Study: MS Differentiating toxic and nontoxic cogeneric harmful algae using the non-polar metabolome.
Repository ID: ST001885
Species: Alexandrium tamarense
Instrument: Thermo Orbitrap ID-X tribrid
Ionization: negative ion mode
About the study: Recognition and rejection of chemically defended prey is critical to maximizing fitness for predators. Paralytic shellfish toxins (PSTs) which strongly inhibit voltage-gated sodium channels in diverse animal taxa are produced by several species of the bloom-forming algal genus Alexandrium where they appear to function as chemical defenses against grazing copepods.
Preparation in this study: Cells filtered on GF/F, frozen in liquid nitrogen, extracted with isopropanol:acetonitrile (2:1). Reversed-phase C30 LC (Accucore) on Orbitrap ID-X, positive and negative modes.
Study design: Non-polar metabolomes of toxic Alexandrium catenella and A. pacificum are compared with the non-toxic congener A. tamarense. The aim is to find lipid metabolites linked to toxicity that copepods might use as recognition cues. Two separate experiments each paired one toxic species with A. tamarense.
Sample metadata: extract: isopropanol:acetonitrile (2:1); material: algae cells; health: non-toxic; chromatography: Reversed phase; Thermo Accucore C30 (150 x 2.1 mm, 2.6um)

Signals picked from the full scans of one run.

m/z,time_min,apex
323.013,8.29,1.5e5
479.091,8.29,1.1e5
226.995,8.29,9.6e4
368.999,8.29,7.6e4
383.014,8.29,7.2e4
333.018,8.29,7.0e4
355.019,8.30,1.6e5
387.026,8.30,1.3e5
419.032,8.30,1.1e5
363.024,8.30,9.4e4
241.011,8.31,9.2e4
356.998,8.33,7.1e4
339.008,8.33,7.1e4
401.005,8.33,8.9e4
675.046,8.36,7.4e4
298.996,8.36,7.0e4
262.995,8.38,7.1e4
520.911,8.39,3.3e5
442.894,8.39,1.3e5
656.885,8.39,1.1e5
242.987,8.39,1.0e5
578.868,8.39,8.7e4
320.998,8.39,8.5e4
451.002,8.39,8.3e4
646.856,8.39,7.1e4
158.975,8.40,1.9e5
510.882,8.40,1.0e5
588.897,8.42,2.4e5
358.994,8.42,1.3e5
356.998,8.43,7.0e4
351.008,8.44,8.8e4
268.986,8.46,9.7e4
341.145,8.46,8.9e4
565.011,8.46,8.1e4
312.992,8.46,7.6e4
451.039,8.46,1.1e5
465.018,8.46,9.5e4
391.001,8.48,1.5e5
1610.115,8.48,1.0e5
943.761,8.51,3.6e5
469.030,8.51,1.4e5
447.008,8.57,8.7e4
262.995,8.57,8.6e4
551.033,8.58,1.1e5
385.010,8.58,8.8e4
351.008,8.58,8.0e4
250.995,8.59,1.1e5
368.999,8.59,8.3e4
1624.131,8.59,1.1e5
467.014,8.59,9.7e4
353.004,8.59,8.9e4
403.001,8.60,7.8e4
192.989,8.62,1.2e5
483.009,8.62,1.1e5
505.011,8.65,1.2e5
533.043,8.65,1.0e5
283.001,8.65,8.2e4
218.989,8.66,9.3e4
383.014,8.67,7.1e4
501.036,8.68,1.5e5
401.005,8.68,9.1e4
643.039,8.68,8.5e4
318.982,8.68,7.9e4
549.018,8.69,8.0e4
303.007,8.69,7.3e4
523.002,8.71,8.9e4
1034.527,8.72,9.1e4
433.048,8.72,8.0e4
1665.958,8.72,1.3e5
326.988,8.72,9.0e4
447.028,8.72,8.1e4
517.011,8.72,7.8e4
300.992,8.73,1.1e5
646.856,8.75,8.4e4
487.020,8.76,1.5e5
578.868,8.76,1.4e5
374.906,8.77,1.4e5
440.998,8.77,1.1e5
254.987,8.79,7.6e4
238.932,8.81,9.9e4
656.885,8.82,2.0e5
510.882,8.82,1.7e5
569.022,8.82,1.1e5
588.897,8.83,3.0e5
724.872,8.83,9.9e4
383.014,8.84,7.9e4
555.007,8.85,8.8e4
499.021,8.85,8.1e4
665.042,8.85,8.3e4
715.039,8.87,8.1e4
344.979,8.88,7.6e4
423.007,8.89,1.4e5
257.052,8.89,1.2e5
515.016,8.89,8.7e4
376.985,8.90,8.6e4
397.010,8.91,7.7e4
351.008,8.92,7.8e4
339.008,8.92,7.6e4
408.991,8.94,8.3e4
306.919,8.95,1.3e5
194.989,8.95,8.5e4
588.897,8.99,3.3e5
442.894,8.99,1.8e5
520.911,9.00,4.2e5
351.008,9.02,7.4e4
578.868,9.05,1.6e5
724.872,9.05,1.4e5
383.014,9.05,7.6e4
656.885,9.06,1.9e5
792.860,9.06,8.3e4
332.998,9.07,1.0e5
651.026,9.07,8.7e4
341.004,9.08,1.7e5
356.998,9.08,7.3e4
782.831,9.09,8.4e4
291.008,9.11,1.5e5
587.013,9.11,9.0e4
567.007,9.11,8.1e4
599.013,9.11,7.4e4
236.996,9.11,7.4e4
647.014,9.11,7.3e4
204.989,9.12,1.0e5
435.007,9.12,9.2e4
339.007,9.12,7.5e4
173.435,9.12,7.1e4
370.994,9.15,9.1e4
379.000,9.15,6.9e4
315.007,9.16,7.7e4
490.995,9.18,8.1e4
259.002,9.19,1.5e5
351.008,9.19,7.8e4
170.987,9.19,7.5e4
714.844,9.20,9.0e4
308.998,9.21,1.4e5
646.856,9.21,1.2e5
510.882,9.24,2.0e5
473.005,9.26,1.2e5
415.001,9.26,7.5e4
351.008,9.27,7.6e4
497.025,9.28,8.0e4
401.005,9.28,7.8e4
601.029,9.29,1.1e5
501.000,9.29,7.5e4
701.023,9.32,7.2e4
519.027,9.34,1.3e5
218.989,9.37,9.8e4
247.000,9.37,7.9e4
633.035,9.37,9.5e4
611.033,9.39,1.0e5
331.002,9.39,7.0e4
615.008,9.39,7.0e4
417.017,9.40,1.1e5
351.008,9.43,7.1e4
218.989,9.44,8.0e4
449.023,9.45,8.4e4
437.023,9.46,1.4e5
619.019,9.46,9.8e4
645.035,9.46,8.0e4
1566.967,9.46,7.0e4
248.996,9.46,7.0e4
350.988,9.47,8.7e4
733.029,9.47,7.5e4
543.047,9.47,7.1e4
455.014,9.49,1.5e5
739.059,9.49,7.0e4
551.037,9.50,1.1e5
693.036,9.50,7.8e4
430.996,9.50,7.1e4
661.030,9.50,7.3e4
545.043,9.50,7.1e4
705.036,9.50,7.0e4
401.005,9.51,9.1e4
365.004,9.51,8.4e4
351.008,9.51,7.7e4
220.984,9.52,8.2e4
218.989,9.53,9.2e4
356.998,9.59,7.9e4
401.005,9.60,8.8e4
431.012,9.61,7.0e4
418.996,9.62,8.0e4
593.082,9.63,1.1e5
368.999,9.63,8.3e4
533.006,9.64,9.4e4
485.005,9.64,9.0e4
669.017,9.64,7.9e4
173.435,9.64,7.7e4
729.018,9.64,7.3e4
529.031,9.65,7.9e4
583.038,9.66,1.0e5
537.018,9.68,1.1e5
547.059,9.68,7.2e4
581.022,9.72,8.1e4
683.032,9.72,8.1e4
541.031,9.75,7.4e4
559.020,9.82,7.4e4
597.017,9.89,8.8e4
697.048,9.90,8.0e4
262.995,9.99,7.4e4
1466.973,10.04,8.0e4
173.435,10.16,7.4e4
